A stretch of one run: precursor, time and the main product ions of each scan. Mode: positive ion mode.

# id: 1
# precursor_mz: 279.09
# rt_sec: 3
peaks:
71.0861,4
126.8312,3
149.0233,100
219.0562,4
279.0929,27

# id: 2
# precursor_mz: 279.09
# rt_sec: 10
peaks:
57.0706,6
136.0433,4
149.0234,100

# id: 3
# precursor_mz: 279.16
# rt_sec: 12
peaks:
60.9408,4
111.8461,4
149.0233,100
219.0562,5

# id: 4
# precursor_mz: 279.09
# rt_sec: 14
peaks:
52.7275,4
57.0706,6
62.8474,4
63.8681,86
96.7670,10
141.5573,4
149.0233,100
199.5924,5
279.0937,29

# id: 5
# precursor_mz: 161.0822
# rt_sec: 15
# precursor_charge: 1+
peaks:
54.0346,6
67.0294,6
68.0501,33
69.0449,6
75.9349,6
93.0452,55
95.0609,7
96.0449,10
111.0555,9
119.0608,13
119.0860,7
120.0559,100
121.0638,28
134.0710,13
161.0824,86

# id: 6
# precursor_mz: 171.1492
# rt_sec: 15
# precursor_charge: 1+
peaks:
72.0450,77
83.0860,28
89.0715,100
171.1492,86

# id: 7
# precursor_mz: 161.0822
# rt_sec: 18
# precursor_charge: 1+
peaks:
54.0347,13
68.0501,29
69.0769,5
79.0294,9
84.0354,5
93.0452,58
95.0604,8
96.0448,14
111.0551,6
113.1129,6
119.0604,10
120.0560,60
121.0637,40
134.0713,11
161.0827,100

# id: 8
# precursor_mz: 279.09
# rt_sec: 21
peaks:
57.0707,9
71.0863,5
149.0233,100
158.1362,4
194.7787,4
219.0570,8
279.0939,29

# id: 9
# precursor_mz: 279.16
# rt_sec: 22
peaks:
149.0234,100
177.0991,4
204.9108,5

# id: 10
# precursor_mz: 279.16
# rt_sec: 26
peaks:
57.0706,4
149.0235,100
219.0575,4

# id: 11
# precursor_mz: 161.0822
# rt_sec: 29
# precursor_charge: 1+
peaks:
54.0346,8
68.0501,47
69.0454,5
79.0297,13
92.0501,7
93.0452,67
95.0608,30
96.0449,9
105.0706,8
119.0604,14
120.0558,95
121.0636,27
134.0719,10
144.0550,6
161.0823,100

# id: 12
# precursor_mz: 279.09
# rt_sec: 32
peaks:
78.8821,4
149.0233,100
150.0269,5
154.8526,4
176.8691,4
219.0573,6
279.0938,24

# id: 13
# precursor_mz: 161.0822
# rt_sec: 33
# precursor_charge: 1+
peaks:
54.0346,19
68.0501,41
69.0455,7
79.0297,8
80.0503,5
92.0500,7
93.0451,76
95.0610,29
96.0448,26
105.0699,7
111.0558,7
119.0606,21
119.0861,8
120.0559,95
121.0640,32
134.0715,17
161.0824,100

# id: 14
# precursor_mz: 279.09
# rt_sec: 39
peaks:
63.8673,35
63.8711,31
75.2751,4
81.2121,4
107.1815,4
115.3268,4
117.5072,4
149.0233,100
192.3662,5
219.0570,5

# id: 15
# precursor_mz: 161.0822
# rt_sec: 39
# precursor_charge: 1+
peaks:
52.9979,4
54.0346,7
66.0343,4
67.0298,3
68.0501,41
69.0453,6
79.0296,6
92.0500,8
93.0452,49
95.0608,16
96.0449,21
105.0704,6
107.0606,5
119.0606,23
120.0558,71
121.0640,27
134.0717,18
161.0825,100

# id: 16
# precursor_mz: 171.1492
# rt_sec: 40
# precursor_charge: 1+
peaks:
72.0450,71
83.0862,12
89.0714,100
171.1494,74

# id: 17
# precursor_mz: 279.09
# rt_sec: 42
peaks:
60.9475,4
105.1174,4
149.0233,100
152.9297,5
279.0925,29

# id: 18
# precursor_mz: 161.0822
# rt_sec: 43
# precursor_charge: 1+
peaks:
54.0346,11
67.0298,10
68.0501,39
79.0297,12
93.0451,63
95.0607,28
96.0446,27
105.0700,6
107.0603,5
110.0605,6
111.0555,8
119.0607,11
120.0558,79
121.0635,28
133.0650,6
134.0712,23
136.8802,6
145.1422,5
161.0824,100

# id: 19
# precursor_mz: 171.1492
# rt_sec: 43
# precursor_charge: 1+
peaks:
55.0551,8
72.0450,84
83.0861,28
89.0714,100
171.1493,89

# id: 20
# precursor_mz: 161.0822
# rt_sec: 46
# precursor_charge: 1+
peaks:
54.0345,7
67.0297,5
68.0501,47
69.0454,7
79.0295,17
93.0451,80
95.0608,18
96.0450,28
97.1189,4
105.0453,4
105.0701,5
108.0560,6
111.0556,7
119.0608,22
120.0558,91
121.0638,31
133.1024,4
134.0716,26
156.8884,4
161.0825,100

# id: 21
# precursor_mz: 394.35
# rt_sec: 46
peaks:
57.0706,13
111.8829,14
150.0267,13
257.7523,11
394.3466,100

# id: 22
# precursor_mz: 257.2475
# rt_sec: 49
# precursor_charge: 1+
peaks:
57.0705,97
61.0078,56
69.0702,86
71.0861,79
88.0761,94
93.0704,70
102.0916,100
119.0856,64
145.1013,81
173.1314,62

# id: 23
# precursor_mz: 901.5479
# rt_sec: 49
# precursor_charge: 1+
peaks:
69.0705,4
471.2191,3
473.1934,5
499.2127,26
500.2102,4
501.2365,4
516.2163,3
517.2235,27
518.2286,6
527.2075,6
529.2237,24
530.2276,5
535.2346,7
545.2184,100
546.2217,20
555.2030,8
561.2130,4
562.2183,4
563.2288,6
573.2133,27
574.2156,6
605.2390,12

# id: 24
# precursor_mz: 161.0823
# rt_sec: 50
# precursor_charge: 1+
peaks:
54.0346,7
67.0297,6
68.0501,19
69.0454,4
79.0296,15
80.0374,4
81.0453,4
92.0499,5
93.0452,35
95.0608,10
96.0448,10
105.0703,5
107.0607,5
108.0559,4
111.0555,4
119.0607,10
120.0558,61
121.0638,47
133.0636,4
134.0714,24
135.0663,5
161.0822,100

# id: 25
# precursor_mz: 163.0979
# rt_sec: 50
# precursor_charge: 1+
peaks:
54.0346,100
56.0502,2
68.0500,2
80.0374,3
81.0453,75
82.0484,2
82.0531,5
83.0608,2
95.0608,8
97.0764,4
107.0859,3
113.9638,6
120.0558,2
121.0644,7
121.0761,6
122.0476,3
122.0715,77
123.0788,5
136.0869,31
140.0817,7
146.0714,3
163.0978,70

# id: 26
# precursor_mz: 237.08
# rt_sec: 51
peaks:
55.9351,73
61.0113,66
62.0192,42
72.9377,16
90.9481,47
105.9174,52
117.9172,17
118.9250,82
133.9484,45
135.9276,52
150.9512,41
151.9593,67
164.0318,70
165.9385,19
169.9325,19
177.0339,64
183.9118,100
192.9624,57
195.9479,15
201.9227,23
205.0581,43
213.9227,89

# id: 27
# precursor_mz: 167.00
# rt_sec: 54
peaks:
61.0113,27
62.0192,7
62.9905,7
71.9300,10
72.9377,9
78.0140,16
79.0217,43
88.9531,8
90.9481,11
114.9864,9
115.9641,5
115.9840,5
116.9093,15
120.0808,6
134.9198,73
139.0004,20
141.0161,19
142.9669,54
143.9669,15
150.9513,11
152.9303,20
157.0110,100

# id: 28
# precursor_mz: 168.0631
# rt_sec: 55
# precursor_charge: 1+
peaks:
61.0113,24
62.9906,5
71.9299,10
72.9377,10
78.0140,10
79.0218,41
89.9403,6
90.9481,14
102.9482,4
114.9862,3
116.9094,17
117.9595,4
134.9198,100
134.9560,3
139.0002,6
141.0160,5
143.9672,4
149.9435,4
150.9510,10
152.9303,26
157.0110,31
168.0635,6

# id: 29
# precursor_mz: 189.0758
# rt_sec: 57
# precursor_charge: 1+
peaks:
61.0291,4
69.0341,100
70.0375,2
79.0216,2
81.0340,1
83.0497,3
87.0445,44
88.0479,1
99.0444,2
111.0444,2
129.0547,10
144.9474,4
146.9740,6
147.0651,8
164.9845,2
189.0762,2

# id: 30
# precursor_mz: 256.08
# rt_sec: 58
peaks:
61.0113,6
72.9376,3
79.0217,1
89.9402,6
90.9482,4
107.9510,2
118.9429,2
133.9592,7
134.9562,100
140.0318,10
150.9510,71
152.9666,33
168.9617,15
170.9742,2
177.9495,1
178.9459,51
196.9565,29
256.0787,6

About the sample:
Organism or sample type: Euphorbiaceae
MS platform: Q-Exactive Plus
Preparation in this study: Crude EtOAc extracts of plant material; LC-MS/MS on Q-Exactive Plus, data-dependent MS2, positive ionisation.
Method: Q-Exactive Plus, ddMS2, positive mode
Extract: ethyl acetate
Material: plant crude extract
Setting: New Caledonia
Project: New Caledonian Euphorbiaceae part2
MassIVE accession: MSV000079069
